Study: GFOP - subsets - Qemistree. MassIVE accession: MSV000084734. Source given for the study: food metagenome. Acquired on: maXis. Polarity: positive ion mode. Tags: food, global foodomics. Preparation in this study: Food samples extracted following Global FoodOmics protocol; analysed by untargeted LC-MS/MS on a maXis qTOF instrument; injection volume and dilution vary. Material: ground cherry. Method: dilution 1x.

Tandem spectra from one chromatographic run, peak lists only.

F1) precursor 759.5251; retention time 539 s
1) 107.0844 0.020
2) 183.0416 0.048
3) 239.2353 0.057
4) 261.2210 0.026
5) 313.2747 0.056
6) 335.2558 0.035
7) 348.2537 0.023
8) 573.4883 1.000
9) 574.4916 0.372
10) 575.4981 0.106

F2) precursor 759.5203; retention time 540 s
1) 109.1017 0.026
2) 135.1164 0.022
3) 183.0431 0.035
4) 239.2358 0.036
5) 261.2213 0.029
6) 313.2738 0.053
7) 335.2600 0.023
8) 573.4879 1.000
9) 574.4916 0.334
10) 575.4956 0.113
11) 576.5068 0.031

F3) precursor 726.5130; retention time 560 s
1) 95.0860 0.035
2) 109.1010 0.033
3) 121.1003 0.040
4) 123.1165 0.041
5) 148.9971 0.085
6) 183.0412 0.082
7) 263.2362 0.102
8) 337.2736 0.153
9) 597.4851 0.178
10) 598.4908 0.081
11) 599.5034 1.000
12) 600.5062 0.366
13) 601.5119 0.105
14) 723.4837 0.078

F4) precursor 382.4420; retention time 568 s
1) 382.3835 0.028
2) 382.4406 1.000

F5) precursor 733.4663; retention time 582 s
1) 121.1014 0.065
2) 137.0594 0.075
3) 249.1835 0.058
4) 261.2212 0.061
5) 277.1790 0.256
6) 278.1836 0.050
7) 304.2632 0.060
8) 335.2599 0.064
9) 552.4987 0.077
10) 589.4460 0.251
11) 590.4494 0.128
12) 595.4721 1.000
13) 596.4733 0.300
14) 597.4783 0.050

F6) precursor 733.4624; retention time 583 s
1) 135.1175 0.061
2) 137.0598 0.117
3) 249.1840 0.087
4) 261.2214 0.084
5) 277.1800 0.524
6) 278.1813 0.118
7) 304.2661 0.062
8) 313.2729 0.055
9) 335.2617 0.072
10) 589.4453 0.408
11) 590.4507 0.223
12) 595.4739 1.000
13) 596.4738 0.338
14) 597.4721 0.060

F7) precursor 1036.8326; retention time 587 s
1) 148.9957 0.096
2) 183.0424 0.024
3) 261.2220 0.027
4) 313.2728 0.033
5) 335.2520 0.031
6) 337.1071 0.032
7) 573.4876 1.000
8) 574.4911 0.420
9) 575.4958 0.102
10) 595.4686 0.129
11) 596.4748 0.041
12) 721.4795 0.400
13) 722.4822 0.155
14) 723.4784 0.039

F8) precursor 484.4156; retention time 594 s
1) 93.0699 0.027
2) 103.0517 0.027
3) 121.0654 1.000
4) 122.0686 0.076
5) 123.0723 0.027
6) 123.1181 0.026
7) 135.1154 0.027
8) 138.0902 0.227
9) 436.4944 0.024
10) 482.5255 0.032
11) 484.4140 0.177

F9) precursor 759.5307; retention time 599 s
1) 121.1015 0.023
2) 183.0406 0.054
3) 184.0734 0.546
4) 185.0759 0.039
5) 239.2373 0.050
6) 261.2211 0.035
7) 313.2741 0.045
8) 335.2595 0.029
9) 573.4877 1.000
10) 574.4916 0.343
11) 575.4979 0.102
12) 756.5536 0.035
13) 757.5212 0.058
14) 758.0201 0.042

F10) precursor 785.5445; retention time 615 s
1) 95.0868 0.032
2) 109.1023 0.034
3) 135.1170 0.036
4) 183.0406 0.060
5) 184.0735 0.171
6) 263.2387 0.049
7) 337.2738 0.055
8) 573.4870 0.176
9) 574.4910 0.085
10) 597.4871 0.139
11) 598.4910 0.060
12) 599.5035 1.000
13) 600.5069 0.411
14) 601.5099 0.137

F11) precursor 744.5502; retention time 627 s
1) 148.9971 1.000
2) 167.0078 0.104
3) 263.2365 0.075
4) 465.2356 0.077
5) 467.2540 0.084
6) 573.4889 0.485
7) 574.4930 0.190
8) 599.5030 0.797
9) 600.5068 0.336
10) 601.5084 0.073
11) 619.4731 0.136
12) 620.4710 0.079
13) 621.4856 0.635
14) 622.4915 0.193

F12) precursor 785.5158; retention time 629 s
1) 183.0419 0.065
2) 184.0721 0.110
3) 263.2366 0.066
4) 277.1793 0.133
5) 337.2744 0.069
6) 573.4872 0.347
7) 574.4910 0.141
8) 597.4891 0.098
9) 599.5029 1.000
10) 600.5088 0.393
11) 601.5109 0.102
12) 613.4495 0.115
13) 614.4487 0.063
14) 785.5129 0.380

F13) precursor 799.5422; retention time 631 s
1) 101.0718 0.232
2) 261.2231 0.017
3) 313.2683 0.015
4) 337.2742 0.020
5) 519.2925 0.083
6) 520.3005 0.020
7) 521.3052 0.103
8) 522.3100 0.033
9) 573.4861 0.109
10) 574.4940 0.071
11) 575.4990 0.018
12) 597.4899 0.019
13) 599.5054 0.053
14) 799.5334 1.000

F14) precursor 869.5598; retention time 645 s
1) 167.0964 0.015
2) 533.2537 0.208
3) 534.2592 0.088
4) 535.2585 0.016
5) 592.2697 0.232
6) 593.2753 0.605
7) 594.2789 0.231
8) 595.2821 0.041
9) 867.5508 0.014
10) 869.5568 1.000

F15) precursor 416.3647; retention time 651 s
1) 122.0726 0.024
2) 123.0814 0.031
3) 135.0796 0.023
4) 150.0674 0.165
5) 151.0753 1.000
6) 152.0799 0.146
7) 177.0901 0.087
8) 191.1063 0.192
9) 192.1100 0.026
10) 205.1210 0.045
11) 416.3644 0.248

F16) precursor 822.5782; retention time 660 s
1) 101.0713 0.046
2) 123.0907 0.136
3) 124.0868 1.000
4) 125.0828 0.264
5) 126.0691 0.036
6) 183.0405 0.046
7) 239.2335 0.031
8) 261.2199 0.045
9) 313.2773 0.061
10) 317.2482 0.025
11) 443.2495 0.055
12) 573.4878 0.960
13) 574.4918 0.384
14) 575.4956 0.095

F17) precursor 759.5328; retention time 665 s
1) 121.1008 0.024
2) 183.0411 0.065
3) 184.0733 0.196
4) 239.2360 0.060
5) 261.2215 0.028
6) 313.2721 0.042
7) 335.2570 0.031
8) 337.1449 0.025
9) 573.4874 1.000
10) 574.4927 0.379
11) 575.4954 0.054
12) 756.4706 0.038

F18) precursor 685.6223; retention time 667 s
1) 355.3015 0.090
2) 384.3257 0.563
3) 385.3256 0.140
4) 386.3419 1.000
5) 387.3467 0.321
6) 401.3524 0.204
7) 402.3620 0.098
8) 403.3660 0.223
9) 513.2501 0.101
10) 561.4839 0.382
11) 562.4926 0.103
12) 569.3162 0.096
13) 667.6116 0.163
14) 668.6157 0.086

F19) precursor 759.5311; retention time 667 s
1) 95.0853 0.029
2) 121.1016 0.038
3) 183.0418 0.059
4) 184.0726 0.248
5) 239.2384 0.056
6) 261.2195 0.032
7) 313.2732 0.066
8) 335.1532 0.023
9) 335.2593 0.037
10) 337.1456 0.037
11) 573.4883 1.000
12) 574.4913 0.427
13) 575.4944 0.079
14) 756.4785 0.033

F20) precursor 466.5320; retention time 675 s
1) 242.2459 0.042
2) 242.2804 0.041
3) 464.5206 0.090
4) 466.5346 1.000

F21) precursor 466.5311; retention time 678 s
1) 270.2779 0.040
2) 298.3073 0.056
3) 464.5172 0.115
4) 466.5349 1.000

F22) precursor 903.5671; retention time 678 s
1) 503.2468 0.093
2) 537.2488 0.139
3) 538.2566 0.209
4) 539.2603 0.119
5) 565.2452 0.235
6) 566.2502 0.115
7) 607.2551 0.117
8) 624.2571 0.091
9) 625.2657 0.831
10) 626.2690 0.356
11) 885.5521 0.186
12) 886.5613 0.208
13) 901.5914 0.207
14) 903.5654 1.000

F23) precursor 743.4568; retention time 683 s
1) 148.9973 1.000
2) 183.0429 0.113
3) 465.2376 0.150
4) 467.2496 0.135
5) 573.4888 0.550
6) 574.4893 0.166
7) 597.4846 0.205
8) 599.5031 0.595
9) 600.5076 0.242
10) 619.4684 0.273
11) 620.4685 0.114
12) 621.4835 0.484
13) 622.4833 0.116
14) 743.4598 0.716

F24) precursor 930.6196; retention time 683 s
1) 417.2430 0.050
2) 475.2887 0.059
3) 533.3286 0.057
4) 591.3802 0.047
5) 765.4935 0.049
6) 885.4070 0.043
7) 928.1422 0.045
8) 928.6342 0.044
9) 930.6195 1.000

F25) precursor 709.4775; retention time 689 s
1) 148.9974 1.000
2) 167.0095 0.082
3) 429.2262 0.059
4) 467.2509 0.064
5) 561.4885 0.208
6) 562.5016 0.153
7) 563.4875 0.064
8) 573.4807 0.127
9) 583.4698 0.402
10) 584.4299 0.055
11) 584.4742 0.176
12) 587.4639 0.129
13) 707.4665 0.128
14) 709.4775 0.541

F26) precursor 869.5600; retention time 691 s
1) 166.0968 0.008
2) 589.2368 0.008
3) 591.2628 0.342
4) 592.2648 0.153
5) 593.2682 0.047
6) 594.2855 0.017
7) 867.5405 0.035
8) 869.5587 1.000

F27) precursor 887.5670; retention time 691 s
1) 531.2433 0.058
2) 549.2523 0.076
3) 559.2332 0.076
4) 591.2607 1.000
5) 592.2647 0.452
6) 593.2670 0.086
7) 607.2550 0.049
8) 608.2640 0.169
9) 609.2709 0.538
10) 610.2720 0.220
11) 611.2771 0.040
12) 869.5593 0.136
13) 870.5604 0.105
14) 887.5684 0.419

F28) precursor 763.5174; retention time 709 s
1) 98.0718 0.033
2) 101.0710 1.000
3) 102.0734 0.047
4) 183.0419 0.021
5) 239.2354 0.023
6) 313.2750 0.022
7) 575.5025 0.492
8) 576.5067 0.202
9) 577.5117 0.037
10) 607.3912 0.031
11) 635.4166 0.025
12) 637.4278 0.056
13) 638.4371 0.027
14) 761.4542 0.021

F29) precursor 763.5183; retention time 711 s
1) 100.0768 0.027
2) 101.0711 1.000
3) 102.0728 0.046
4) 183.0401 0.028
5) 313.2752 0.025
6) 339.1605 0.026
7) 551.3307 0.023
8) 575.5023 0.379
9) 576.5087 0.182
10) 577.5096 0.041
11) 607.3880 0.030
12) 637.4244 0.040
13) 663.4532 0.034
14) 761.4532 0.030

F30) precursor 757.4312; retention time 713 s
1) 184.0725 0.807
2) 189.0058 0.164
3) 225.0405 0.150
4) 227.0371 0.109
5) 239.0524 0.083
6) 335.1511 0.211
7) 337.1656 0.867
8) 338.1695 0.215
9) 339.1596 0.266
10) 573.4882 0.336
11) 574.4945 0.217
12) 575.5024 1.000
13) 576.5058 0.409
14) 755.4576 0.348

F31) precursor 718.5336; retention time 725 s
1) 148.9969 1.000
2) 167.0081 0.075
3) 183.0410 0.035
4) 239.2366 0.045
5) 465.2362 0.042
6) 467.2532 0.079
7) 573.4866 0.160
8) 574.4921 0.057
9) 575.5018 0.582
10) 576.5069 0.167
11) 595.4705 0.255
12) 596.4725 0.052
13) 597.4857 0.596
14) 598.4926 0.037

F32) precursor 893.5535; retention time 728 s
1) 539.2409 1.000
2) 540.2429 0.348
3) 541.2501 0.067
4) 583.2311 0.043
5) 614.2487 0.022
6) 615.2570 0.279
7) 616.2609 0.114
8) 893.5516 0.385

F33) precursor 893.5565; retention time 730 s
1) 539.2420 1.000
2) 540.2432 0.336
3) 541.2469 0.073
4) 583.2300 0.046
5) 614.2476 0.031
6) 615.2584 0.298
7) 616.2639 0.110
8) 617.2614 0.026
9) 893.5535 0.344

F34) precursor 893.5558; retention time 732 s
1) 538.2326 0.031
2) 539.2422 1.000
3) 540.2441 0.344
4) 541.2488 0.070
5) 583.2296 0.031
6) 614.2518 0.034
7) 615.2566 0.277
8) 616.2598 0.099
9) 617.2624 0.034
10) 893.5574 0.331

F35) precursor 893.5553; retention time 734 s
1) 538.2372 0.028
2) 539.2415 1.000
3) 540.2444 0.403
4) 541.2469 0.080
5) 583.2302 0.033
6) 614.2529 0.030
7) 615.2573 0.264
8) 616.2595 0.101
9) 617.2607 0.022
10) 893.5563 0.297

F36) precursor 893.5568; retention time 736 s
1) 538.2318 0.021
2) 539.2428 1.000
3) 540.2457 0.378
4) 541.2464 0.072
5) 583.2302 0.037
6) 614.2479 0.035
7) 615.2602 0.256
8) 616.2596 0.096
9) 617.2679 0.020
10) 893.5568 0.370

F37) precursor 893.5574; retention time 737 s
1) 539.2423 1.000
2) 540.2459 0.350
3) 541.2496 0.066
4) 583.2332 0.042
5) 614.2501 0.031
6) 615.2591 0.249
7) 616.2603 0.127
8) 893.5560 0.305

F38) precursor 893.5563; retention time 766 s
1) 539.2431 1.000
2) 540.2444 0.387
3) 541.2521 0.067
4) 583.2280 0.043
5) 584.2394 0.022
6) 614.2510 0.044
7) 615.1893 0.031
8) 615.2573 0.481
9) 616.2628 0.187
10) 617.2579 0.051
11) 893.5559 0.636

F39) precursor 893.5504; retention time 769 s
1) 539.1744 0.053
2) 539.2415 1.000
3) 540.2408 0.378
4) 541.2479 0.065
5) 583.2303 0.073
6) 614.2527 0.069
7) 615.2579 0.597
8) 616.2538 0.199
9) 617.2649 0.129
10) 723.4954 0.101
11) 893.5566 0.890

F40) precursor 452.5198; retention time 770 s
1) 450.1953 0.051
2) 452.5179 1.000

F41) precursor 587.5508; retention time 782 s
1) 587.4138 0.021
2) 587.5468 1.000
